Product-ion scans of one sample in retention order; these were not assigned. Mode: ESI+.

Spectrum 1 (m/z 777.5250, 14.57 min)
major: [777.5328]
minor: [383.2239	393.2423	433.2532	437.2293	439.2502	522.1150	577.4369	628.4330	731.5074	735.6288	736.9816	761.4138]

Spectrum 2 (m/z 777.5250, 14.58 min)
major: [448.4128	777.5218]
moderate: [308.1713	332.9676	337.8870	495.7088	520.3180	581.4667	591.4057	626.0894	693.4701]

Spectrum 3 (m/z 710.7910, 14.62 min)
major: [135.1215	177.1081	315.2322	419.1410	467.7963	543.2869	553.8489	584.4505	665.0767	692.4519	692.8082]

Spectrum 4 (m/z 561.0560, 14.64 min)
major: [247.1335	433.1644	476.8933	499.6671	545.3369]

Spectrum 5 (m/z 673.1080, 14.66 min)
major: [673.1157]
minor: [201.1374	213.0085	439.2782	589.4437	590.4011	591.9521]

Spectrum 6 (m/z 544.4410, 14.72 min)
major: [120.0895	188.0791	242.8664	265.1096	368.0438	446.3072]
moderate: [413.8410	463.2012]

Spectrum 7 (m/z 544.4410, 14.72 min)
major: [301.0763	328.1903	364.2226	375.7476	503.3109	516.1017]
moderate: [223.0585	333.1672	343.1770	371.2338	497.3384]

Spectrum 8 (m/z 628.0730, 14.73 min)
major: [219.1038	628.0809]
moderate: [87.0439	131.0688	135.1053	217.1863	221.0489	221.1335	221.1461	293.1866	317.1689	415.2315	559.4711	560.1317	583.2288	583.2739	609.4064	610.0645]

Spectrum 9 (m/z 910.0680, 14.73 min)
major: [159.1365	262.1916	290.1123	355.0703	357.0676	371.1108	389.2943	431.0726	431.0917	507.1121	628.0167	711.4432	712.4742	767.4720	906.6658]

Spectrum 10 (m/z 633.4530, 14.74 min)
major: [633.4596]
moderate: [409.0627	489.9738]
minor: [118.1001	179.1209	189.0102	201.1866	225.2201	356.2844	379.9556	526.3439	592.2491	609.3709	617.4078]

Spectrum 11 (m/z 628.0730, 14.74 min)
major: [628.0745]
moderate: [89.0597	117.0958	133.0847	133.0904	221.1350	354.2260	442.1082	442.2343	543.2843	583.2940	587.5360	610.5725]

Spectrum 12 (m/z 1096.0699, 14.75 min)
major: [559.5203	560.5200]
minor: [506.2303	779.5139	882.2452	1055.9467	1076.9253	1096.0713]

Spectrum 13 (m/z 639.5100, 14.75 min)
major: [177.1168	195.0471	283.2780	622.3413]
moderate: [137.1083	199.9982	205.0039	211.0844	291.2262	524.1761	611.4257	627.0751]

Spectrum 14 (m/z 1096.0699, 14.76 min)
major: [559.5178	560.5217]
minor: [561.5402	653.0889	672.2489	902.6106	903.1076	910.0503	926.9077]

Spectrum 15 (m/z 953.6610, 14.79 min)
major: [953.6572]
moderate: [218.2097	556.3445	660.3253	692.4709	876.6523	914.9166]

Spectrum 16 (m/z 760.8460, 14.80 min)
major: [101.0990	175.1360	707.8011	760.8448]
moderate: [115.1117	223.0615	403.3332	537.3362	637.9203	678.9893	715.4319	732.4769	732.8661]

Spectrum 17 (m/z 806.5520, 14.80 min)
major: [806.5507]
minor: [259.1395	411.9464	441.1895	552.8992	554.2277	564.4138	608.4164	656.3461	739.5807	790.7657	798.5425]

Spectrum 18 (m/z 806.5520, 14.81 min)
major: [806.5523]
moderate: [526.8235]
minor: [89.0664	99.0907	281.1728	346.1606	464.1718	555.8743	592.0393	626.0751	666.6450	679.4419	702.1403	712.1232	721.0577	732.4603	744.1349	749.5363]

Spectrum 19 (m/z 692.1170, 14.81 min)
major: [692.1254]
minor: [302.1212	359.2048	511.2887	529.2607	573.5540	651.4819	662.4420	674.5471]

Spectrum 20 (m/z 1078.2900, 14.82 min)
major: [1078.2762]
moderate: [298.2025]
minor: [552.4720	729.0074	1036.7188	1036.9557	1043.2762	1062.2452]

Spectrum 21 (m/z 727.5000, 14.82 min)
major: [727.4973]
moderate: [262.1870	707.4983	722.7802]
minor: [83.0867	223.8771	297.0463	354.8852	394.3786	396.4393	502.3059	505.3251	516.3054	579.5157	626.3790	686.4379]

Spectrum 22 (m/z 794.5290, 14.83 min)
major: [794.5209]
moderate: [245.1185	345.0368	433.0929]
minor: [186.1120	447.2967	621.4083	644.4821	713.9918	749.6483]

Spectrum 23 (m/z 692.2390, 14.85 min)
major: [242.2261	326.2337	538.4918	548.0746	682.6144]

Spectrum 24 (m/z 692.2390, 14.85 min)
major: [175.9477	241.2247	241.9927	247.0652	386.9761	457.0156	464.3835	665.3915	670.9543]
moderate: [445.7753	674.6718]

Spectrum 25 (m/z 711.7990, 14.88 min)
major: [711.8046]
minor: [118.1031	124.0824	246.1192	412.8966	441.1295	499.3204	555.1931	639.2969	687.8284	699.2047]

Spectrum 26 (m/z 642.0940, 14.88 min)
major: [371.2335	379.9390	415.2678	607.3953	609.5909]
moderate: [305.1662	368.3105	371.1606	448.3026	495.1171	518.3536	621.4416]

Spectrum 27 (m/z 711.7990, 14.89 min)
major: [147.0639	231.1724	405.2757	433.3351	542.9037	545.3204	628.9435	630.9455	671.4088]

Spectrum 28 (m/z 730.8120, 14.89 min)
major: [174.0094	280.1735	283.0678	352.2017	433.3257	487.2354	499.1657	503.3330	540.2238	625.0548	647.3985	648.9380	717.9894]

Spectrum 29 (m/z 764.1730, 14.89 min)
major: [135.0743	160.0897	215.1373	225.0596	465.3993	551.2114	563.3909	605.3788	613.9233	644.0777	698.4273	734.3444	745.1619	764.1665]

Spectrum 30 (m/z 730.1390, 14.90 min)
major: [173.1149	309.7021	311.2667	442.9733	467.3156	519.4413	529.7280	592.4345	620.4130	627.4732	678.4406	679.4378	711.4700]

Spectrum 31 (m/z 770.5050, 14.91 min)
major: [629.0762	692.8118	770.5003]
moderate: [205.1384	206.1355	353.2141	371.1287	385.2612	670.3719	689.3613	724.3701	752.3431]

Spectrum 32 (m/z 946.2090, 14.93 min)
major: [946.2051]
minor: [115.0914	395.1010	418.1584	510.5100	636.7120	659.9349	710.9863	820.9922	833.0142	857.8740	861.6100	862.7089]

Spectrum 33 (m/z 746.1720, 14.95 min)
major: [746.1711]
moderate: [271.1273	448.2926	506.9260	507.3068	519.0962	583.3425	584.0941	629.4157	630.4144	706.4827	735.0649]

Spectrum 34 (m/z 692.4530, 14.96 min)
major: [116.0761	191.0059	243.9532	281.0468	332.0042	439.0530	444.2803	457.3931	462.4526	491.0159	559.3124	576.4227	624.5038]

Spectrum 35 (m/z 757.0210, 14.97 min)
major: [757.0294]
moderate: [503.1311	699.5876]
minor: [217.0792	221.0814	281.0623	415.0318	511.2393	615.3091	658.4238	670.7903	672.9932]

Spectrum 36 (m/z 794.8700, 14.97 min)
major: [177.1205	205.1116	311.3329	590.5842	632.3593	652.0680	767.4775]

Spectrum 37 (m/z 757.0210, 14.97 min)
major: [757.0229]
moderate: [221.0903]
minor: [117.0898	147.0681	279.7478	281.0514	419.1106	429.0870	429.0997	465.2139	503.0915	523.3159	535.9874	542.5990	652.9106	658.6950	672.3617	673.5118]

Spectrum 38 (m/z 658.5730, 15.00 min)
major: [658.5804]
minor: [309.1419	309.1803	345.2260	356.0175	400.2038	414.1814	459.2756	592.3707	637.6575	640.4105]

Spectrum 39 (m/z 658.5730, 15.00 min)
major: [658.5804]
moderate: [320.2614	459.2866]
minor: [133.0819	133.0876	313.0996	347.1877	356.2520	541.0288]

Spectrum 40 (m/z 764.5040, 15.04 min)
major: [231.0034	332.1964	356.0555	358.0939	373.1141	431.1434	477.0472	573.6227	649.8918	701.6825]

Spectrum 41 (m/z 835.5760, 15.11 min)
major: [835.5833]
minor: [273.1140	296.9767	301.1026	357.0790	418.0528	419.9979	421.2349	492.9759	497.1828	559.8351	563.3791	591.4348	659.3207	690.2227	717.2101	754.9936	780.5439]

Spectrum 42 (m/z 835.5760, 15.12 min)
major: [835.5775]
minor: [223.0981	289.9333	357.0802	402.9063	477.1533	648.4564	701.0905	751.5161	814.2103]

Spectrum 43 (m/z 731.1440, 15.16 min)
major: [731.1372]
moderate: [129.0501	143.0842	206.0023	359.2020	561.3627	571.1812	589.4828	600.4434	602.5331	642.3970	645.0834	646.9564	670.1709	675.3990	688.3470	707.2781	716.4581]

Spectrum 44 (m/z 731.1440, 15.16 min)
major: [731.1522]
moderate: [554.3552]
minor: [273.1866	338.9852	435.7938	461.2790	477.1231	604.3129	620.4331	635.2959	647.5229	679.6257	683.4222	686.6625]

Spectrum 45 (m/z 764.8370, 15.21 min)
major: [174.0178	545.3730	683.8879	764.8260	764.8473]
moderate: [212.1680	238.0931	243.8492	295.1599	405.9125	470.9074	527.2367	567.0677	581.3788	584.4004	625.3824	729.5679]

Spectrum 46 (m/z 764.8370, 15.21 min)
major: [764.8370]
moderate: [521.4532	611.3279	648.0911]
minor: [447.9865	540.3057	723.7956]

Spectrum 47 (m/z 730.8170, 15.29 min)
major: [730.8167]
moderate: [64.9808	395.8073	413.1278	651.4133	680.4890	694.8015	708.1458]
minor: [511.1573	597.4008]

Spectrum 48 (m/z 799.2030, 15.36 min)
major: [799.2072]
minor: [331.2057	401.0042	613.2372	736.5298	756.5311	765.5178	773.0566]

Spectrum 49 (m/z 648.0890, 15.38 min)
major: [337.2363	410.9626	467.8019	468.6687	478.3959	515.0457	540.5562	566.9752	603.0571	613.3902	620.4214	622.3633	624.0925	631.1709	633.3712	635.9074	642.0345	643.3269]

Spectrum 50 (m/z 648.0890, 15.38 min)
major: [187.9241	247.9490	321.1430	453.2161	554.6889	585.3896	607.7557	641.2485]
moderate: [526.8620	549.5101	577.0336]

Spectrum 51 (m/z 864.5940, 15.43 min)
major: [864.5961]
minor: [399.0332	443.9482	560.3752	571.3464	588.5515	599.1992	648.0756	700.7157	701.3296	780.0535]

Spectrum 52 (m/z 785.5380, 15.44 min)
major: [369.3728	617.4250	640.0247	685.9292	687.5513	720.4694	744.5508	755.2812]

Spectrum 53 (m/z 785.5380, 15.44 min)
major: [123.9380	124.0842	295.1999	320.2979	446.8526	579.1185	726.9631	738.2947	769.9327	771.3193	772.7043]

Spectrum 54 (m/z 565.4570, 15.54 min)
major: [140.9662	267.9893	275.1249	283.2811	296.2970	297.1521	300.3051	310.0912	319.1876	341.9159	344.2250	442.8058	525.3457	548.0785]

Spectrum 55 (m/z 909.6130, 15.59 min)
major: [124.0865	247.1672]
moderate: [247.1842	371.1133	371.1321	429.1112	430.0830	430.1012	431.0892	491.2904	654.1782]
minor: [186.1231	357.0660	416.0371	434.0927	728.5092	784.9378	887.5987]

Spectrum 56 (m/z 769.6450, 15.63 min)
major: [172.1157	217.0727	277.9161	489.2059	514.2944	576.7711	582.1385	619.6140	670.4755	729.3893]

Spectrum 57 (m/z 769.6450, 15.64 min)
major: [123.9404	274.9701	685.4424	701.2139	721.1693]
moderate: [197.1280	371.2104]

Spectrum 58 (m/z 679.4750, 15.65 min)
major: [100.1096	218.9831	373.1881	395.2497	478.8322	607.3639	607.3920	663.4559]

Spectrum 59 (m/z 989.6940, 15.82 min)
major: [989.6996]
minor: [537.8308	633.4829	733.9611	823.7648	855.7765	901.5677	904.9606]

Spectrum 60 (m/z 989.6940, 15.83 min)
major: [989.6899]
minor: [691.4156	714.6226	793.1711	852.2291	867.2443	876.7946]

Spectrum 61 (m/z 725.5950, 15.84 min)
major: [685.4371]
moderate: [328.0107	685.4658]
minor: [291.2191	686.4227	686.4458	715.5881]

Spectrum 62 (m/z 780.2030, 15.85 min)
major: [780.1999]
moderate: [507.1007	609.4379	689.0363]
minor: [115.0746	117.0983	204.1487	267.1453	450.0799	575.9520	679.4662]

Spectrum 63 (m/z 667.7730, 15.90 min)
major: [211.0954	214.0014	222.9657	355.1830	499.2372	562.3848]

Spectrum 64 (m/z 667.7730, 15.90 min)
major: [117.0887	266.0908	381.2197	445.6722	456.9240	499.1552	504.3318	509.1857	522.9138	564.9336	564.9606	622.4181	625.7233]

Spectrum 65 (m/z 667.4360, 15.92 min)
major: [311.2950	355.0829	436.1093	440.6985	495.3240	534.4174	549.0114	549.3060	653.3127	655.1097	655.5777	665.2830]

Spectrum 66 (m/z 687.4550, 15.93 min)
major: [253.1062	309.2665	369.2743	606.9576	646.9500	660.3780]

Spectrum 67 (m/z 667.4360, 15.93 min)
major: [151.1607	389.2617	460.8272	563.2029	583.4396	621.4727]
moderate: [311.3017	369.1003]

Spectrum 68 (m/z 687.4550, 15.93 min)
major: [687.4482]
moderate: [227.9115	283.1775	297.9958	387.1709	411.8965	447.3084	461.2975	496.8263	570.2805	609.3064]
minor: [117.0293	343.0120	377.0435	583.2522	660.3835]

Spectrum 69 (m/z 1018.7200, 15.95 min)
major: [1018.7106]
moderate: [463.9490	602.9078	955.6886]
minor: [969.6727]

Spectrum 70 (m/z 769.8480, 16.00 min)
major: [769.8548]
moderate: [724.3005]
minor: [338.0785	397.1040	723.4609]

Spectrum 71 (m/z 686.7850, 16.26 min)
major: [245.1207	275.0196	278.9907	382.2443	604.9430	668.4116]
moderate: [331.1172	346.7382	381.1893	397.1763	482.2662	497.8759]

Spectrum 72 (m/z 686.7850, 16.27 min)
major: [686.7941]
minor: [121.0336	215.1299	281.0848	308.1615	379.0751	407.2955	431.0817	432.0847	453.4945	554.9045	597.1816	603.2111	604.9541	622.1789	623.2693	625.6329	641.1436]

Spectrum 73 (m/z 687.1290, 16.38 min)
major: [687.1320]
minor: [87.0419	89.0562	177.1148	291.1150	298.1144	303.9574	334.9941	391.0059	459.2736	625.4626	647.1189	670.9601]

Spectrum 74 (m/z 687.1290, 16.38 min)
major: [687.1216	687.1379]
minor: [265.1698	495.0874	503.3130	669.4655]

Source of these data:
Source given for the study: cover crops
Preparation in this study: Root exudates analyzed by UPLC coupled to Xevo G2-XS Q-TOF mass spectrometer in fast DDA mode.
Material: root exudate
Dataset: CoverCrop RootExudates LCMS/MS DDA
Tags: cover crops
